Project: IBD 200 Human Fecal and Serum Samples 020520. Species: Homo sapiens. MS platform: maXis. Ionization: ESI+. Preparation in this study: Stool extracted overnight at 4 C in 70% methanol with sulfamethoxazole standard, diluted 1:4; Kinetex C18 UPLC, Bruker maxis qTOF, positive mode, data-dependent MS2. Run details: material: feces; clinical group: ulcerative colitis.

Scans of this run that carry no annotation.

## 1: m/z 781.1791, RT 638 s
223.063	4
299.059	4
355.065	6
356.069	3
357.068	7
360.028	3
371.099	6
372.102	4
373.094	3
781.189	100

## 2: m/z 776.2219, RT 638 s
223.062	50
281.051	17
297.080	16
299.061	40
355.067	100
356.071	28
357.065	22
371.099	73
429.088	23
430.086	16

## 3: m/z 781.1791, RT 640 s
223.061	4
281.056	5
300.059	5
355.069	12
356.068	9
357.069	9
358.064	5
372.111	4
430.093	4
781.189	100

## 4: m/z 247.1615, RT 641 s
66.034	6
80.946	3
83.063	4
107.059	9
124.085	100
125.089	11
145.966	4
148.083	24
165.108	6

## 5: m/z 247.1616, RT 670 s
57.939	2
66.033	7
75.946	2
83.060	6
107.058	12
124.085	100
125.089	7
148.085	13
165.113	2
193.871	2

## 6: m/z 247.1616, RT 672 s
66.033	7
76.933	2
80.946	2
83.060	6
84.064	3
107.058	17
117.959	2
124.086	100
125.085	5
148.085	14

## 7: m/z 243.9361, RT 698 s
73.954	8
83.058	6
107.059	16
115.959	6
124.085	100
133.971	11
148.088	15
189.111	5

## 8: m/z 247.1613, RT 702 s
80.948	2
83.060	10
107.059	13
124.085	100
125.088	6
135.969	2
148.085	16
149.088	4
165.109	4
189.110	3

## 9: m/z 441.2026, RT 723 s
64.977	14
80.947	100
82.943	33
90.976	84
117.959	13
123.039	18
124.081	9
132.987	9
147.001	13
181.077	10

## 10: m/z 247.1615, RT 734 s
66.034	2
83.059	10
84.066	1
107.059	13
124.085	100
125.067	1
125.088	5
148.085	23
149.088	2
165.110	4

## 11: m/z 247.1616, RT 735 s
66.033	2
83.059	11
107.057	7
117.957	2
124.085	100
125.088	6
135.968	2
148.085	15
149.090	2
165.110	7

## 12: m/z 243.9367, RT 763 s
66.035	8
83.059	4
107.059	17
124.086	100
133.974	11
135.969	4
148.085	13
185.079	5
210.884	5

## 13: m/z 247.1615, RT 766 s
66.033	5
83.059	9
107.058	11
124.085	100
125.086	4
148.085	20
149.089	2
165.111	3

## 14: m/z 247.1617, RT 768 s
66.034	3
83.059	10
84.062	1
107.059	8
117.959	1
124.086	100
125.091	3
135.967	2
148.086	15
165.109	3

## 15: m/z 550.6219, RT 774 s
90.977	11
107.968	9
117.953	6
158.961	18
190.904	6
226.950	12
480.282	5
548.351	6
550.626	100

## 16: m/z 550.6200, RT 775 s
90.976	100
158.961	39
218.918	68
223.088	35
226.947	91
407.170	38

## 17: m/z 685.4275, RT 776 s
90.975	14
151.077	5
158.962	6
187.996	5
200.951	6
216.922	24
226.950	25
259.058	5
335.149	5
685.436	100

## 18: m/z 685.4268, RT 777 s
80.949	3
148.983	3
158.962	3
216.921	14
226.947	9
245.073	3
311.119	3
330.837	3
683.642	4
685.436	100

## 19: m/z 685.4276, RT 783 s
90.973	1
146.999	1
184.887	1
200.950	3
216.922	6
218.918	2
226.948	3
243.939	1
342.869	1
685.436	100

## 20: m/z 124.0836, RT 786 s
77.038	50
79.054	72
92.049	9
94.061	8
105.043	25
106.064	100
107.071	53
120.078	65
121.086	71
122.093	55

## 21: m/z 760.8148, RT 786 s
90.978	9
101.069	22
200.950	27
216.920	49
218.919	17
226.950	100
352.895	38
354.894	15
420.882	34
422.881	10

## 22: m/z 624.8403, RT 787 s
90.975	7
158.963	4
200.951	3
216.919	12
226.949	11
393.973	3
540.004	11
558.012	4
622.028	100
623.034	23

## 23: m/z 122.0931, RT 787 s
77.038	50
79.053	41
80.049	8
92.048	8
95.048	15
105.043	24
106.064	100
107.071	42
120.079	49
122.094	57

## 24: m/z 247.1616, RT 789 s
66.033	4
83.059	5
84.063	1
107.059	10
108.065	1
124.085	100
125.089	5
148.085	16
149.087	1
165.112	4

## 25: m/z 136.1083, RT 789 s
77.037	12
79.052	5
91.053	6
105.042	8
106.064	27
120.080	68
121.087	100
122.090	9
134.095	7
136.112	8

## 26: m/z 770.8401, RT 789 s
90.976	8
158.961	6
200.951	5
226.950	100
227.954	4
294.937	11
362.924	31
430.910	26
431.917	4
498.900	7

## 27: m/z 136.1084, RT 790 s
77.038	10
79.053	19
94.067	9
105.045	7
106.064	21
107.068	7
120.080	78
121.086	100
122.090	15
134.094	10

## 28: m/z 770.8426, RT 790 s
158.961	14
200.950	5
226.950	100
227.953	3
294.937	9
362.925	42
430.913	32
431.917	4
498.902	8
566.883	4
